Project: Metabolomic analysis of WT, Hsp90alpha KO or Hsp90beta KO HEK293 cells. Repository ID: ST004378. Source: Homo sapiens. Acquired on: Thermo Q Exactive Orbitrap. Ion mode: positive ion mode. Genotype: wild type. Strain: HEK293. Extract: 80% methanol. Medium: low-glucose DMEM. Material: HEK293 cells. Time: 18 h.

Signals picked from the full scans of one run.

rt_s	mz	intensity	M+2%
453	148.043	5.1e4	-
453	321.153	3.3e4	-
453	304.248	3.2e4	-
453	292.027	2.5e4	-
454	267.058	3.1e5	-
454	311.034	1.6e5	-
454	530.071	4.5e4	-
454	150.070	4.0e4	-
454	203.081	3.6e4	-
454	331.002	2.7e4	-
455	294.154	3.0e5	-
455	221.092	1.0e5	-
455	282.119	6.8e4	-
455	441.040	3.8e4	-
455	113.107	3.2e4	-
455	336.033	2.9e4	-
456	254.030	1.1e5	-
456	270.008	6.2e4	-
456	158.117	6.1e4	-
456	314.009	4.9e4	-
456	371.055	3.7e4	-
456	349.074	3.1e4	-
456	186.076	2.9e4	-
458	206.040	2.0e5	-
458	203.102	6.2e4	-
458	344.138	5.7e4	-
458	201.123	4.2e4	-
458	251.980	3.7e4	-
458	289.040	3.5e4	-
459	206.112	7.3e4	-
459	299.171	5.0e4	-
459	352.011	4.8e4	-
459	234.014	4.2e4	-
459	168.065	3.6e4	-
459	240.065	2.9e4	-
459	338.118	2.6e4	-
460	188.054	2.7e5	10
460	228.232	2.6e4	-
462	276.025	3.7e4	-
462	204.028	2.8e4	-
463	166.072	3.1e5	7
463	160.133	5.6e4	-
464	203.139	7.0e4	-
464	230.186	4.9e4	-
465	138.013	5.8e4	-
465	105.074	3.1e4	-
467	148.097	3.3e5	-
467	135.003	1.9e5	-
467	428.204	8.7e4	-
467	262.981	8.1e4	-
467	292.992	7.7e4	-
467	277.014	3.6e4	-
467	255.025	3.4e4	-
467	102.124	3.2e4	-
467	239.048	3.1e4	-
467	224.979	2.9e4	-
467	296.002	2.6e4	-
468	128.953	2.5e5	-
468	252.015	1.1e5	-
468	236.038	9.4e4	-
468	260.113	6.0e4	-
468	206.027	5.7e4	-
468	179.994	5.0e4	-
468	155.081	4.2e4	-
468	247.004	2.8e4	-
469	224.128	1.5e5	-
469	180.978	4.2e4	-
469	238.987	3.4e4	-
469	276.126	2.9e4	-
470	225.029	8.8e4	-
470	164.930	3.8e4	-
470	144.927	2.7e4	-
472	187.108	2.5e5	-
472	100.039	3.2e4	-
472	223.008	2.9e4	-
473	103.087	1.8e5	-
473	217.118	1.2e5	-
473	80.948	6.6e4	-
473	192.024	6.4e4	-
473	320.039	5.4e4	-
473	184.003	3.5e4	-
473	244.053	3.4e4	-
473	202.043	3.3e4	-
473	304.061	2.8e4	-
473	278.028	2.7e4	-
473	157.061	2.5e4	-
474	279.063	2.1e5	-
474	228.098	1.3e5	-
474	263.085	1.2e5	15
474	240.109	7.2e4	-
474	124.024	5.4e4	-
474	377.097	4.4e4	-
474	180.087	3.7e4	-
474	216.123	3.6e4	-
474	282.037	3.1e4	-
474	346.110	2.9e4	-
474	247.027	2.8e4	-
474	238.036	2.7e4	-
476	241.103	2.2e5	16
476	336.120	1.2e5	-
476	262.091	9.6e4	-
476	238.086	4.1e4	-
476	339.137	3.7e4	-
476	98.975	3.3e4	-
476	418.177	2.9e4	-
476	301.111	2.8e4	-
476	295.037	2.7e4	-
477	162.050	3.3e5	-
477	314.138	2.9e5	-
477	257.080	2.5e5	-
477	118.081	2.2e5	-
477	333.133	9.1e4	-
477	374.213	8.9e4	-
477	334.104	7.2e4	-
477	117.068	7.1e4	-
477	317.155	7.0e4	-
477	298.161	4.5e4	-
477	320.143	3.8e4	-
477	355.114	3.6e4	-
477	216.054	3.2e4	-
477	168.076	2.8e4	-
477	267.058	2.8e4	-
478	119.080	2.7e5	-
478	118.082	2.4e5	-
478	194.117	9.4e4	-
478	175.119	7.8e4	-
478	410.157	6.6e4	-
478	394.180	5.8e4	-
478	120.093	5.6e4	-
478	353.099	4.6e4	-
478	390.191	4.4e4	-
478	356.074	4.2e4	-
478	299.095	3.0e4	-
478	279.112	2.8e4	-
479	388.175	9.1e4	-
479	392.164	7.4e4	-
479	271.096	6.2e4	-
479	296.145	5.5e4	-
479	116.037	3.8e4	-
479	94.065	3.4e4	-
479	145.133	3.1e4	-
479	203.223	2.9e4	-
480	372.198	1.4e5	-
480	331.117	9.9e4	-
480	112.191	9.1e4	-
480	408.141	8.8e4	-
480	86.073	5.6e4	-
480	86.075	4.9e4	-
480	428.107	3.3e4	-
482	386.160	2.5e5	16
482	297.079	1.0e5	-
482	120.154	8.3e4	-
482	96.081	6.9e4	-
482	110.060	5.3e4	-
482	275.097	5.0e4	-
482	86.072	4.4e4	-
482	126.091	4.3e4	-
482	243.411	3.5e4	-
482	123.092	3.2e4	-
483	159.113	2.5e5	-
483	156.102	2.2e5	-
483	370.182	1.6e5	-
483	116.062	9.6e4	-
483	155.557	8.0e4	-
483	193.579	6.6e4	-
483	241.154	6.0e4	-
483	122.277	5.3e4	-
483	146.092	5.2e4	-
483	237.479	4.9e4	-
483	428.187	2.9e4	-
484	192.576	3.5e5	-
484	114.106	2.4e5	-
484	116.079	1.9e5	-
484	390.148	1.6e5	-
484	189.097	1.4e5	-
484	499.207	1.4e5	-
484	329.101	1.2e5	-
484	447.139	9.8e4	-
484	250.107	9.5e4	-
484	505.211	7.2e4	-
484	307.639	5.7e4	-
484	614.270	4.9e4	-
484	521.189	4.8e4	-
484	172.133	4.5e4	-
484	412.130	4.4e4	-
484	158.446	3.4e4	-
485	192.074	3.1e5	-
485	118.091	1.8e5	-
485	406.125	1.7e5	-
485	154.026	1.4e5	-
485	327.158	1.4e5	-
485	214.038	1.4e5	-
485	87.356	1.2e5	-
485	269.080	1.1e5	-
485	72.072	1.1e5	-
485	186.087	9.4e4	-
485	245.012	9.0e4	-
485	87.360	8.1e4	-
485	318.623	6.2e4	-
485	294.129	5.9e4	-
485	535.184	5.5e4	-
485	584.184	5.2e4	-
485	187.091	4.9e4	-
485	274.059	4.6e4	-
485	306.080	4.6e4	-
485	311.074	4.5e4	-
485	161.672	4.3e4	-
485	214.056	4.1e4	-
485	88.671	3.4e4	-
486	231.134	2.3e5	10
486	160.097	2.0e5	-
486	332.076	2.0e5	-
486	562.203	1.6e5	-
486	483.229	1.3e5	-
486	87.361	1.1e5	-
486	316.099	7.6e4	-
486	121.087	7.3e4	-
486	115.080	7.3e4	-
486	484.232	7.0e4	-
486	354.058	6.6e4	-
486	334.160	6.6e4	-
486	469.121	6.2e4	-
486	431.162	5.2e4	-
486	223.030	4.7e4	-
486	201.061	4.6e4	-
486	161.660	4.5e4	-
488	241.079	1.9e5	-
488	71.068	1.7e5	-
488	143.081	1.0e5	-
488	258.039	9.6e4	-
488	198.087	9.1e4	-
488	198.061	6.2e4	-
488	114.114	5.3e4	-
488	286.033	4.5e4	-
488	241.085	3.0e4	-
489	107.967	3.6e5	-
489	116.064	2.3e5	-
489	239.087	2.3e5	-
489	87.358	1.5e5	-
489	87.359	1.2e5	-
489	426.109	6.5e4	-
489	277.047	5.1e4	-
489	192.944	4.8e4	-
489	391.150	4.1e4	-
489	191.128	4.0e4	-
489	234.599	3.1e4	-
490	513.186	1.8e5	12
490	420.105	1.8e5	-
490	203.139	1.5e5	-
490	87.354	1.4e5	-
490	148.993	1.2e5	-
490	102.091	1.2e5	-
490	628.249	8.2e4	-
490	497.209	7.6e4	-
490	133.076	6.7e4	-
490	598.164	5.5e4	-
490	354.169	4.4e4	-
490	188.094	4.2e4	-
491	382.145	3.2e5	-
491	404.127	2.1e5	-
491	347.094	2.0e5	-
491	219.097	1.6e5	-
491	258.991	1.1e5	-
491	158.092	9.9e4	-
491	263.061	5.0e4	-
491	374.054	4.7e4	-
491	346.068	4.3e4	-
491	267.095	3.9e4	-
491	199.169	3.8e4	-
491	231.763	3.8e4	-
491	384.161	3.5e4	-
491	116.243	3.2e4	-
491	368.037	3.0e4	-
491	71.381	3.0e4	-
491	171.089	2.9e4	-
493	549.148	2.0e5	19
493	404.140	1.6e5	18
493	289.077	1.5e5	-
493	664.211	8.9e4	26
493	533.170	7.2e4	72
493	116.083	7.0e4	-
493	116.088	5.0e4	-
493	311.059	4.9e4	-
493	400.139	4.9e4	-
493	435.128	3.4e4	-
493	181.015	2.7e4	-
494	527.166	1.3e5	-
494	440.101	7.6e4	-
494	700.172	6.4e4	-
494	571.129	5.8e4	-
494	327.104	4.7e4	-
494	102.131	4.4e4	-
494	150.091	3.4e4	-
494	511.188	2.9e4	-
495	434.084	1.5e5	-
495	396.125	1.3e5	-
495	239.106	1.1e5	-
495	569.131	8.6e4	-
495	118.082	7.0e4	-
495	308.109	5.6e4	-
495	261.088	4.7e4	-
495	283.059	4.6e4	-
495	410.015	3.7e4	-
495	124.059	2.6e4	-
496	326.102	9.5e4	-
496	563.127	8.1e4	-
496	585.109	7.6e4	-
496	171.076	6.7e4	-
496	541.145	4.8e4	-
496	453.129	4.2e4	-
496	547.149	3.9e4	-
496	98.060	2.8e4	-
496	529.180	2.8e4	-
496	161.092	2.6e4	-
497	412.102	2.0e5	-
497	215.040	1.9e5	-
497	229.154	8.7e4	-
497	225.029	6.2e4	-
497	414.118	5.9e4	-
497	382.109	5.8e4	-
497	418.107	5.7e4	-
497	454.081	4.8e4	-
497	304.150	4.6e4	-
497	599.088	4.5e4	-
497	605.092	4.4e4	-
497	476.063	4.3e4	-
497	109.076	3.3e4	-
497	89.115	3.2e4	-
497	607.090	3.0e4	-
497	600.282	2.8e4	-
499	325.038	2.9e5	-
499	338.065	2.6e5	-
499	360.047	1.7e5	-
499	448.063	1.6e5	-
499	426.081	1.2e5	-
499	253.067	1.1e5	-
499	310.071	8.9e4	-
499	294.093	7.8e4	-
499	341.083	6.7e4	-
499	357.060	5.9e4	-
499	432.086	5.5e4	-
499	313.045	5.2e4	-
499	189.988	5.2e4	-
499	120.055	4.9e4	-
499	102.124	4.5e4	-
499	319.020	4.4e4	-
499	467.108	4.2e4	-
499	291.076	4.2e4	-
499	385.101	3.6e4	-
499	398.087	3.1e4	-
499	736.132	2.9e4	-
499	237.087	2.8e4	-
500	130.050	3.4e5	-
500	269.044	2.6e5	-
500	286.159	2.4e5	-
500	280.139	1.2e5	-
500	344.070	6.2e4	-
500	621.070	4.1e4	-
500	262.128	3.8e4	-
500	577.107	2.9e4	-
501	268.148	6.6e4	-
502	190.107	1.1e5	-
502	444.092	5.6e4	-
502	488.056	3.1e4	-
502	342.097	2.7e4	-
502	428.115	2.7e4	-
504	452.095	7.7e4	-
504	337.031	7.0e4	-
504	356.076	6.6e4	-
504	466.074	6.2e4	-
504	430.113	6.0e4	-
504	321.054	5.0e4	-
504	436.117	3.4e4	-
504	301.070	2.7e4	-
505	343.048	9.0e4	-
505	260.197	3.2e4	-
505	315.050	3.1e4	-
505	494.073	3.0e4	-
506	189.123	2.0e5	-
506	211.105	8.5e4	-
506	334.093	7.3e4	-
506	291.026	4.4e4	-
506	168.065	3.1e4	-
506	239.139	3.1e4	-
506	610.183	2.7e4	-
506	213.112	2.5e4	-
506	310.176	2.5e4	-
507	318.131	1.9e5	-
507	340.113	1.5e5	-
507	362.095	2.6e4	-
509	162.099	5.7e4	-
509	197.053	4.0e4	-
509	242.163	3.2e4	-
509	140.070	2.5e4	-
510	104.107	2.3e5	-
510	312.111	9.0e4	-
510	148.060	3.2e4	-
510	183.975	3.1e4	-
510	156.138	3.0e4	-
510	162.058	2.8e4	-
